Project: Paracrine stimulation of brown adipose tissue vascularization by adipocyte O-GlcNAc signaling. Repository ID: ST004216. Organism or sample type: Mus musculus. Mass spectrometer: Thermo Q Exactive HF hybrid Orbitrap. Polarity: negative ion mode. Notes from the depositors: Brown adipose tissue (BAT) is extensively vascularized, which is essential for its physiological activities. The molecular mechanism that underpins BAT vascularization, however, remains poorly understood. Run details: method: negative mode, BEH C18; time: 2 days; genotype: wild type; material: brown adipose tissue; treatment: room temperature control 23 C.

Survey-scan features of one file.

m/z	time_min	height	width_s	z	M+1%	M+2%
387.2136	7.56	1.2e5	3	1	19	9
360.1946	7.56	8.1e4	3	1	21	33
370.2234	7.56	6.8e4	3	1	22	-
407.2802	7.56	2.5e4	3	-	-	-
468.2599	7.56	1.6e4	3	-	-	-
473.2515	7.56	1.4e4	3	-	-	-
453.2854	7.58	8.5e4	3	1	22	-
285.2069	7.58	3.8e4	4	-	-	-
416.2289	7.58	2.5e4	3	-	-	-
475.2673	7.58	1.7e4	2	-	-	-
353.2333	7.59	2.5e5	4	1	20	-
235.1213	7.59	1.9e5	3	1	12	-
355.1874	7.59	1.6e5	3	1	16	-
297.0470	7.59	6.0e4	3	-	-	-
174.9561	7.60	2.9e5	16	-	-	-
221.1546	7.60	1.7e5	3	1	13	-
241.1808	7.60	1.3e5	3	1	15	-
215.1651	7.60	3.8e4	3	-	-	-
292.1915	7.60	3.5e4	3	-	-	-
343.2126	7.60	2.9e4	4	-	-	-
97.0118	7.60	2.1e4	220	-	-	-
307.1913	7.60	2.0e4	5	-	-	-
294.9531	7.60	2.0e4	113	-	-	-
251.1650	7.60	1.7e4	5	-	-	-
180.0337	7.60	1.5e4	4	-	-	-
308.0985	7.60	1.5e4	20	-	-	-
84.5508	7.60	1.4e4	3	-	-	-
219.9840	7.61	1.6e5	9	1	6	-
270.2072	7.61	8.5e4	2	1	13	-
553.3425	7.61	7.5e4	3	1	33	-
204.9731	7.61	7.0e4	8	-	-	-
201.1496	7.61	5.2e4	3	-	-	-
448.1610	7.61	5.1e4	3	1	19	-
96.9601	7.61	4.8e4	142	-	-	-
206.9702	7.61	2.7e4	5	-	-	-
107.7946	7.61	2.5e4	2	-	-	-
779.3279	7.61	2.3e4	2	1	39	-
367.2126	7.61	2.3e4	3	-	-	-
190.1085	7.61	1.9e4	4	-	-	-
349.2021	7.61	1.6e4	6	-	-	-
